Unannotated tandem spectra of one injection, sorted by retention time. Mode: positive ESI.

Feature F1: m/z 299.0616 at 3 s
strong (above 33% of base peak) | 285.0296, 299.0611, 220.2405
medium (8-33%) | 268.9960, 73.0475, 162.1094, 91.0581, 227.0401, 50.0634

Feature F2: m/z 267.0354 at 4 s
strong (above 33% of base peak) | 91.0578, 73.0475
medium (8-33%) | 252.9837, 229.0011, 267.0325, 265.0210
weak (below 8%) | 227.0222, 197.9193, 225.0419, 67.9016

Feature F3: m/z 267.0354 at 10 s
strong (above 33% of base peak) | 73.0474, 91.0578
medium (8-33%) | 229.0002, 265.0179, 252.9832, 267.0332, 227.0223
weak (below 8%) | 51.9401, 133.1692

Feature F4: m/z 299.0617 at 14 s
strong (above 33% of base peak) | 285.0286, 299.0618, 220.2541, 268.9977
medium (8-33%) | 91.0580, 220.2291, 227.0390, 73.0473, 93.8665, 63.8881, 205.9453

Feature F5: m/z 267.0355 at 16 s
strong (above 33% of base peak) | 91.0578, 73.0474, 229.0012
medium (8-33%) | 252.9825, 220.1947, 267.0328, 265.0191, 130.0638
weak (below 8%) | 51.8971, 79.9173, 121.0622

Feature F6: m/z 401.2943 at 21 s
strong (above 33% of base peak) | 74.0970
medium (8-33%) | 217.2234, 183.1623, 217.2499
weak (below 8%) | 303.3382, 147.1860, 373.7284, 185.0313

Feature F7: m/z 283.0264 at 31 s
strong (above 33% of base peak) | 218.9837
medium (8-33%) | 219.9848, 232.0154, 260.0100, 190.9885
weak (below 8%) | 200.9731, 259.9639, 186.0614, 187.0630, 191.9901, 241.9998, 262.9605, 268.9792, 182.9636

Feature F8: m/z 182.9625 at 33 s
strong (above 33% of base peak) | 162.9937, 134.9989, 153.0094
medium (8-33%) | 116.9885, 144.9833, 172.9781
weak (below 8%) | 98.9781, 113.9640, 160.0817, 126.9728, 86.9931, 105.0036, 131.9743, 160.0638

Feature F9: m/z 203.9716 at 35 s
strong (above 33% of base peak) | 180.9596, 128.0194, 198.9924
medium (8-33%) | 101.0255, 198.9261, 180.9812, 198.9702, 100.0248, 86.9933, 119.0361, 105.0037, 146.0297, 68.9828, 83.0149

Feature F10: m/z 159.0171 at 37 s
strong (above 33% of base peak) | 136.0011, 117.9907
medium (8-33%) | 99.9803, 58.9541, 154.0116
weak (below 8%) | 159.0173, 141.0063, 136.0456, 118.0349, 64.0164, 76.9650, 94.9759

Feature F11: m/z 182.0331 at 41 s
strong (above 33% of base peak) | 136.0011, 117.9908
medium (8-33%) | 99.9804, 159.0171, 58.9541
weak (below 8%) | 141.0066, 102.0225, 120.0325, 82.9451, 84.0119, 94.9755, 163.9376

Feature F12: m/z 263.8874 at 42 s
strong (above 33% of base peak) | 64.0165
medium (8-33%) | 80.9483
weak (below 8%) | 223.2831, 227.9757

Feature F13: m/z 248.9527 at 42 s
strong (above 33% of base peak) | 202.9206, 220.9314, 128.0194, 225.9366
medium (8-33%) | 130.0170, 96.9223, 243.9481, 146.0303, 82.9456, 211.9528, 110.0089, 148.0273
weak (below 8%) | 238.9411, 80.9482

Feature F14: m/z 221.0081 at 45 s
strong (above 33% of base peak) | 197.9920, 179.9814, 100.0248
medium (8-33%) | 118.0353, 82.0143, 80.9485
weak (below 8%) | 91.0580, 216.0016, 136.0452, 64.0164, 126.8946, 73.0473, 124.8971, 221.0068

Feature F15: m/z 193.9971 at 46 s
strong (above 33% of base peak) | 100.0248, 118.0352, 179.9813
medium (8-33%) | 82.0144, 113.9640, 131.9743, 188.9920, 72.9378
weak (below 8%) | 91.0244, 181.9967, 170.9801, 90.9484, 156.9661, 163.9855

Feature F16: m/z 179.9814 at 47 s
strong (above 33% of base peak) | 100.0248, 118.0352
medium (8-33%) | 82.0144, 179.9812
weak (below 8%) | 174.9756, 156.9651, 123.0405, 58.9989, 161.9711, 128.0193

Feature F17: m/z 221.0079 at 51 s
strong (above 33% of base peak) | 197.9918, 179.9812, 100.0247
medium (8-33%) | 118.0351, 82.0144, 91.0579
weak (below 8%) | 73.0472, 203.1191, 203.0831, 99.0439, 136.0456, 58.0656, 216.0009, 175.1232

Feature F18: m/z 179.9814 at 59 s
strong (above 33% of base peak) | 100.0248, 118.0351
medium (8-33%) | 162.0912, 82.0143, 179.9812
weak (below 8%) | 174.9754, 134.0962, 163.0615, 80.0501, 162.0539, 152.0702, 122.0603, 122.0964, 175.0447

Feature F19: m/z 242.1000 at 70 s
strong (above 33% of base peak) | 242.0991
medium (8-33%) | 218.9839, 224.1645, 182.1179, 178.0862
weak (below 8%) | 74.0971, 206.0815, 196.1328, 124.0756, 196.0977, 224.0554, 98.0600, 82.0652, 138.0545

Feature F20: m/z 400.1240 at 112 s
strong (above 33% of base peak) | 74.0970
medium (8-33%) | 222.0059, 57.0706, 382.1187, 336.1068, 210.1497, 318.0994
weak (below 8%) | 354.1165, 282.2077, 232.0966, 131.8598, 250.1069, 86.0407

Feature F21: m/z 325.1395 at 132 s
strong (above 33% of base peak) | 325.1383, 307.1280
medium (8-33%) | 124.0763, 279.1331, 233.0777, 261.1188, 147.0804, 173.0961, 189.0912, 218.1173, 191.0705, 207.1125, 163.0751, 159.0806

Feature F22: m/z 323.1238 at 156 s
strong (above 33% of base peak) | 323.1216, 305.1096
medium (8-33%) | 277.1136, 259.1011, 189.0901, 305.1489, 173.0960, 217.0843, 260.0935, 145.1017, 231.0997, 159.0807, 171.0807, 203.1065

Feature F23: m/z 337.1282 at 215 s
strong (above 33% of base peak) | 245.1248, 291.1288, 203.1068, 273.1134, 231.1012, 227.1067, 157.1014, 319.1202, 74.0970, 159.0804, 159.1170, 189.0912, 185.0960, 217.0849

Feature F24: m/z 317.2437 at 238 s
strong (above 33% of base peak) | 271.1329, 211.1121, 74.0972, 157.1012, 225.1271, 271.0972, 299.1294, 201.0907, 257.1171, 243.1012, 253.1227, 171.1170, 143.0854, 197.0959

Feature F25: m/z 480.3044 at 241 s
strong (above 33% of base peak) | 480.3108
medium (8-33%) | 74.0973, 352.2582
weak (below 8%) | 303.3195, 380.2531, 163.0753, 122.0596

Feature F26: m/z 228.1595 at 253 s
strong (above 33% of base peak) | 228.1584, 114.0917
medium (8-33%) | 69.0705, 129.0913, 97.0650, 96.0811, 218.7516
weak (below 8%) | 55.0550, 101.1153, 100.1122, 87.0805, 100.0756, 146.1176, 57.0704

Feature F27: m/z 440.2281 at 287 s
strong (above 33% of base peak) | 74.0971
medium (8-33%) | 217.1210, 210.1484, 57.0707
weak (below 8%) | 128.0715, 182.1545, 100.1127, 211.1514, 387.1446, 303.3259, 377.1602, 228.1594, 111.0444, 196.1342

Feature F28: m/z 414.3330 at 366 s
strong (above 33% of base peak) | 74.0971
medium (8-33%) | 196.1336
weak (below 8%) | 57.0706, 341.2439, 168.1379, 96.0816, 114.0915, 256.1535, 229.0886, 69.0704, 270.2905, 161.0963, 224.1276, 270.1028

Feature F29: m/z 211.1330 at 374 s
strong (above 33% of base peak) | 123.0807, 151.1118, 153.0910, 211.1307
medium (8-33%) | 165.1272, 111.0445, 125.0962, 193.1221, 71.0498, 123.1170, 147.1169, 119.0861, 107.0855, 69.0705

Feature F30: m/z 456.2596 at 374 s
strong (above 33% of base peak) | 74.0971
medium (8-33%) | 198.1490, 170.1539, 224.1278, 57.0706
weak (below 8%) | 128.1070, 88.1123, 154.0500, 351.1916, 210.1478, 83.0858, 71.0861, 85.0653, 303.3127

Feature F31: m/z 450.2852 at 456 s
strong (above 33% of base peak) | 74.0970
medium (8-33%) | 57.0707
weak (below 8%) | 303.3214, 119.1094

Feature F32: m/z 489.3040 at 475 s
strong (above 33% of base peak) | 489.3041
medium (8-33%) | 74.0970, 218.8520
weak (below 8%) | 218.8268, 303.3400, 57.0706, 75.1001, 254.2605, 397.1503

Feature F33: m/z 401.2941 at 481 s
strong (above 33% of base peak) | 74.0971
weak (below 8%) | 183.1622, 303.3358, 109.0655, 213.1281, 133.1008, 147.1862, 127.9175, 141.1684, 305.1492, 135.0803, 209.1330, 93.0703, 182.1097

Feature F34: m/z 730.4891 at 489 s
strong (above 33% of base peak) | 74.0971, 183.1624
medium (8-33%) | 147.1857, 185.1596
weak (below 8%) | 303.3356, 158.0422, 596.3702, 521.3104, 165.8486, 119.0023

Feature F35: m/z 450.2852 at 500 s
strong (above 33% of base peak) | 74.0970
medium (8-33%) | 218.2973, 57.0706
weak (below 8%) | 152.9118

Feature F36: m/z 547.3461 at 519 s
strong (above 33% of base peak) | 547.3453
medium (8-33%) | 74.0971, 217.7995, 217.8268
weak (below 8%) | 303.3411, 75.1003, 178.9082, 179.0877, 70.9280, 100.0656, 64.9923, 63.0539

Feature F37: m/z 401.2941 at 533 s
strong (above 33% of base peak) | 74.0971
medium (8-33%) | 218.4392, 218.4653
weak (below 8%) | 183.1615, 184.3315, 153.4723, 303.3276, 288.4366, 54.6013, 113.8353, 112.6183, 50.6630, 53.1581, 120.2867

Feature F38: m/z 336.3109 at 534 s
strong (above 33% of base peak) | 74.0970
medium (8-33%) | 57.0706, 303.3297
weak (below 8%) | 260.9370, 82.0100, 54.9795

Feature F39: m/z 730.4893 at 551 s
strong (above 33% of base peak) | 74.0971, 183.1623
medium (8-33%) | 185.1601, 147.1857
weak (below 8%) | 292.2251, 223.2303, 223.2514, 726.7889, 218.1476, 401.2984, 144.1641, 265.8568, 380.2831, 53.0661

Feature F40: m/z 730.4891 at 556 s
strong (above 33% of base peak) | 74.0972, 183.1625
medium (8-33%) | 185.1593, 147.1862
weak (below 8%) | 57.0706, 54.0562, 406.1897, 219.0671, 460.7805, 454.7782, 406.8509

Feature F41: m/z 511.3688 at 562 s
strong (above 33% of base peak) | 219.1746, 213.1390, 74.0971
medium (8-33%) | 511.3711, 431.3065, 219.9697, 293.1996
weak (below 8%) | 203.1432, 57.0706, 171.0321, 50.9287

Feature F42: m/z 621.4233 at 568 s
strong (above 33% of base peak) | 74.0970, 183.1620
medium (8-33%) | 185.1589, 147.1852
weak (below 8%) | 188.9950, 342.0142, 107.0854, 71.8789

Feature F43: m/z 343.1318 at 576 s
strong (above 33% of base peak) | 343.1315
weak (below 8%) | 95.0858, 74.0970, 218.2618, 283.1673, 93.0702, 159.1169, 81.0700, 195.1157, 197.1317, 269.1527, 209.1320, 183.1171, 94.0199

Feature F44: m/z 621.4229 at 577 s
strong (above 33% of base peak) | 74.0971, 183.1625
medium (8-33%) | 185.1590, 220.1727, 621.4136, 147.1857
weak (below 8%) | 220.1970, 384.6525, 462.2371

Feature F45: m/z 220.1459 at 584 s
strong (above 33% of base peak) | 205.1223, 220.1461
medium (8-33%) | 163.0759
weak (below 8%) | 94.0657, 137.9230, 205.1582, 179.2305

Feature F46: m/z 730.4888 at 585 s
strong (above 33% of base peak) | 74.0971, 183.1623
medium (8-33%) | 218.1530, 185.1593, 147.1854
weak (below 8%) | 218.1271, 303.3214, 602.1649, 245.7895, 70.0382, 75.0393, 72.9592, 250.2671

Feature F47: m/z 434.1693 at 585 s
strong (above 33% of base peak) | 74.0971
medium (8-33%) | 57.0707, 220.0440
weak (below 8%) | 220.0191, 98.9847, 115.0292

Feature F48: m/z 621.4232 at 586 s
strong (above 33% of base peak) | 74.0971, 183.1626
medium (8-33%) | 185.1592, 147.1859
weak (below 8%) | 93.8845, 303.3160, 303.3562, 621.4186, 202.1683

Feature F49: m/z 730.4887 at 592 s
strong (above 33% of base peak) | 74.0971, 183.1622
medium (8-33%) | 185.1584, 147.1851
weak (below 8%) | 650.4495, 292.2265, 303.3362, 273.7412, 400.9859, 587.3008, 700.6656, 98.0439

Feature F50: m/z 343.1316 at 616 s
strong (above 33% of base peak) | 343.1310
weak (below 8%) | 105.0338, 57.0706, 147.1170, 95.0861, 105.0704

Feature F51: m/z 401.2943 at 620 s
strong (above 33% of base peak) | 74.0970
medium (8-33%) | 343.1326, 183.1627
weak (below 8%) | 303.3308, 80.9484, 198.1496, 57.0706, 88.9734, 240.9904, 82.9450, 96.0226

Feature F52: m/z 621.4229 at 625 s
strong (above 33% of base peak) | 74.0971, 183.1624
medium (8-33%) | 185.1592, 147.1856
weak (below 8%) | 57.0708, 157.1918, 65.9943, 68.9986

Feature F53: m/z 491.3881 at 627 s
strong (above 33% of base peak) | 74.0971
medium (8-33%) | 57.0706
weak (below 8%) | 91.0578, 303.3331, 73.0475, 280.2625, 81.0708, 215.1242, 263.2372, 59.0000, 250.0258, 201.2325, 259.8951, 117.8512

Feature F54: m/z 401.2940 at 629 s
strong (above 33% of base peak) | 74.0971
medium (8-33%) | 343.1309
weak (below 8%) | 183.1623, 80.9484, 57.0706, 303.3367, 147.1856, 343.2215, 284.1230

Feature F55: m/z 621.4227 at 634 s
strong (above 33% of base peak) | 74.0970, 183.1623
medium (8-33%) | 185.1592, 147.1856
weak (below 8%) | 342.2023, 322.2402

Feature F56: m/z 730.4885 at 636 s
strong (above 33% of base peak) | 74.0971, 183.1623
medium (8-33%) | 185.1593, 255.2317, 147.1857
weak (below 8%) | 218.0654, 292.2274, 89.0600, 57.0707, 80.9481, 294.2258, 403.2916, 401.2913, 303.3226

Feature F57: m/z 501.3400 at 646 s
strong (above 33% of base peak) | 501.3337
medium (8-33%) | 74.0971
weak (below 8%) | 303.3232, 98.9397, 216.7469, 382.3947, 100.1104, 251.2479, 139.9007

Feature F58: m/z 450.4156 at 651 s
strong (above 33% of base peak) | 74.0971
medium (8-33%) | 57.0707
weak (below 8%) | 303.3202, 87.0446, 182.8100, 72.1026

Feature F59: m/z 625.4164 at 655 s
strong (above 33% of base peak) | 74.0971, 185.1593
medium (8-33%) | 183.1626, 218.8740, 147.1858
weak (below 8%) | 303.3311, 184.1658, 57.0706, 75.1003, 71.0352

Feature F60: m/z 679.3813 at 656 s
strong (above 33% of base peak) | 74.0971, 132.0552
medium (8-33%) | 183.1622, 134.0522, 205.1447, 241.1210, 96.0787, 147.1853
weak (below 8%) | 185.1590, 243.1186, 350.1867, 303.3431, 352.1819, 303.3084

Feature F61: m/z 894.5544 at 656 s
strong (above 33% of base peak) | 183.1623, 74.0971, 185.1595
medium (8-33%) | 403.2890, 401.2927, 147.1860
weak (below 8%) | 292.2256, 405.2849, 765.8358, 285.1357, 184.1669, 468.9590, 398.2683

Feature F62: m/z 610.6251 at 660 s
strong (above 33% of base peak) | 282.2794, 74.0971
medium (8-33%) | 281.2950, 299.3055, 537.5330
weak (below 8%) | 223.8875, 57.0706, 74.0553, 105.0959, 193.0695, 275.7546, 423.0732, 227.9323, 57.0242

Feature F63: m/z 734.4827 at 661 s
strong (above 33% of base peak) | 74.0971, 183.1625, 185.1595
medium (8-33%) | 147.1857, 217.0185
weak (below 8%) | 217.0455, 294.2258, 303.3176, 57.0704, 184.1651, 75.1002, 83.9842, 655.9424

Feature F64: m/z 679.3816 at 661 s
strong (above 33% of base peak) | 74.0971, 132.0552
medium (8-33%) | 218.0184, 183.1626, 134.0519, 205.1441, 241.1207
weak (below 8%) | 352.1849, 96.0791, 243.1181, 185.1592, 147.1864, 57.0706, 303.3317

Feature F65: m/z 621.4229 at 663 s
strong (above 33% of base peak) | 74.0971, 183.1624
medium (8-33%) | 185.1592, 147.1857
weak (below 8%) | 217.9236, 57.0706

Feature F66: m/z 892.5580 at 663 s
strong (above 33% of base peak) | 183.1622, 74.0970, 217.7797
medium (8-33%) | 401.2950, 147.1858, 403.2910, 185.1600, 303.3304, 292.2274
weak (below 8%) | 799.6043, 462.8748, 131.0063, 141.1456, 850.0018

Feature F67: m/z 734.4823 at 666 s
strong (above 33% of base peak) | 74.0971, 185.1593, 183.1624
medium (8-33%) | 147.1857, 217.9572
weak (below 8%) | 294.2251, 75.1005, 57.0708, 184.1653, 261.7533, 303.3180, 309.9653, 197.0278, 166.9939

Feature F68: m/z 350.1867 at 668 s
strong (above 33% of base peak) | 74.0971, 132.0553
medium (8-33%) | 217.9147, 96.0785
weak (below 8%) | 80.9482, 303.3413, 348.3009, 296.7469

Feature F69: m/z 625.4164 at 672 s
strong (above 33% of base peak) | 74.0971, 185.1595
medium (8-33%) | 183.1628
weak (below 8%) | 147.1855, 303.3285, 154.1226, 171.1489, 385.7067, 234.0932

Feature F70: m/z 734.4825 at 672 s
strong (above 33% of base peak) | 74.0971, 183.1625, 185.1594
medium (8-33%) | 147.1860
weak (below 8%) | 184.1652, 294.2241, 403.2852, 351.8378, 56.9574

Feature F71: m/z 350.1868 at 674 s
strong (above 33% of base peak) | 74.0971, 132.0552
medium (8-33%) | 217.8999, 96.0786, 80.9482, 303.3360
weak (below 8%) | 146.0546, 57.0707

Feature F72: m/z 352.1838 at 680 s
strong (above 33% of base peak) | 74.0971
medium (8-33%) | 132.0550, 80.9482, 96.0789, 134.0517
weak (below 8%) | 303.3319, 82.9459

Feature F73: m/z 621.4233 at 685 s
strong (above 33% of base peak) | 74.0971, 183.1626
medium (8-33%) | 219.0407, 185.1590, 147.1850
weak (below 8%) | 70.9786, 303.3410, 397.1353, 80.0182, 218.7786

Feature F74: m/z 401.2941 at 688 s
strong (above 33% of base peak) | 74.0971
medium (8-33%) | 183.1625, 80.9483
weak (below 8%) | 147.1852, 90.9772, 57.0707, 129.9879, 160.0060, 89.0600, 64.0487, 63.9430

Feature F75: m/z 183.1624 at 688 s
strong (above 33% of base peak) | 74.0971, 113.9640
medium (8-33%) | 131.9745, 72.9378
weak (below 8%) | 57.0706, 159.9692, 56.9430, 154.9900, 141.9583, 97.9690, 90.9481, 118.9677, 138.9955, 106.1266

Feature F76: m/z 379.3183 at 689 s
strong (above 33% of base peak) | 379.3186
medium (8-33%) | 303.3350, 80.9485
weak (below 8%) | 310.2986, 171.1927, 305.0215

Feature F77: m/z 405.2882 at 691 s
strong (above 33% of base peak) | 74.0971
weak (below 8%) | 185.1595, 80.9484, 82.9456, 303.3170, 147.1849, 57.0706, 183.1631, 209.8553, 87.8848, 303.3522, 56.9031

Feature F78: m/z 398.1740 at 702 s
strong (above 33% of base peak) | 357.1469
medium (8-33%) | 218.0923, 218.0653, 74.0966
weak (below 8%) | 398.1715, 116.0103

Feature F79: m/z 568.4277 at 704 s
strong (above 33% of base peak) | 74.0970
medium (8-33%) | 218.2628, 303.3389, 218.2373
weak (below 8%) | 80.9483, 178.8893, 253.1326, 240.8671, 303.3011, 261.9812, 60.0582

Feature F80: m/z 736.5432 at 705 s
strong (above 33% of base peak) | 74.0971
medium (8-33%) | 57.0706, 495.2651, 357.1459
weak (below 8%) | 303.3189, 663.4749, 383.1400, 327.0725, 551.3367, 137.1012

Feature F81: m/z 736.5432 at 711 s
strong (above 33% of base peak) | 74.0970
medium (8-33%) | 57.0706, 495.2660
weak (below 8%) | 439.2033, 551.3282, 383.1406, 607.3918, 327.0771, 663.4496

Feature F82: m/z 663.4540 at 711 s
strong (above 33% of base peak) | 495.2664, 439.2037, 383.1409, 551.3294, 327.0781, 57.0706
medium (8-33%) | 74.0968
weak (below 8%) | 663.4574, 129.9871, 607.3860, 439.1404, 80.9484, 495.3416, 655.9768

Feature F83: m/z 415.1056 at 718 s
strong (above 33% of base peak) | 357.1469
medium (8-33%) | 80.9484
weak (below 8%) | 82.9456, 398.1732, 303.3315, 398.4742, 218.9204, 217.2421, 90.9776, 199.1834

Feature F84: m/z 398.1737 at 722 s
strong (above 33% of base peak) | 357.1471
medium (8-33%) | 217.2467, 217.2733, 303.3357
weak (below 8%) | 398.1718, 59.0678, 229.7940

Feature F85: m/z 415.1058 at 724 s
strong (above 33% of base peak) | 357.1471
medium (8-33%) | 80.9484
weak (below 8%) | 82.9453, 398.1754, 337.8948, 357.1879

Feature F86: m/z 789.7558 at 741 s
strong (above 33% of base peak) | 154.1226, 171.1492
medium (8-33%) | 435.3938
weak (below 8%) | 109.1015, 74.0971, 418.3668, 56.0502, 137.0965, 69.0705, 111.1173, 303.3420, 67.0549, 136.1118, 136.8540

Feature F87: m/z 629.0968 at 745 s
strong (above 33% of base peak) | 357.1472, 217.0938
medium (8-33%) | 90.9771, 303.3216
weak (below 8%) | 74.0967, 204.8466, 425.1350, 519.4001, 134.8288

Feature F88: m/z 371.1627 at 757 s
strong (above 33% of base peak) | 371.1630
medium (8-33%) | 217.1003, 217.0734
weak (below 8%) | 303.3274, 80.9482, 154.8946, 234.2416, 97.9472

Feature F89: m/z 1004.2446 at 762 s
strong (above 33% of base peak) | 1004.2440, 217.8487
medium (8-33%) | 303.3313
weak (below 8%) | 129.9878, 664.0836, 248.9421, 90.9774, 649.3221, 233.7297, 627.2885, 447.4918, 601.9482

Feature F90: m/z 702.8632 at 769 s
strong (above 33% of base peak) | 226.9512, 90.9771, 158.9642, 217.2548
medium (8-33%) | 303.3150, 371.1646, 80.9482
weak (below 8%) | 58.9489, 157.8669, 89.9102

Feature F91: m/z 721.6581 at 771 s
strong (above 33% of base peak) | 721.6556
medium (8-33%) | 218.9450, 129.9877, 80.9482
weak (below 8%) | 74.0969, 216.9235, 90.9775

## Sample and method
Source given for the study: environmental samples
Instrument: Q Exactive
Sample: material: seawater dissolved organic matter (PPL extract); method: LC-MS/MS positive mode, Q Exactive; setting: shipboard incubation experiment
Data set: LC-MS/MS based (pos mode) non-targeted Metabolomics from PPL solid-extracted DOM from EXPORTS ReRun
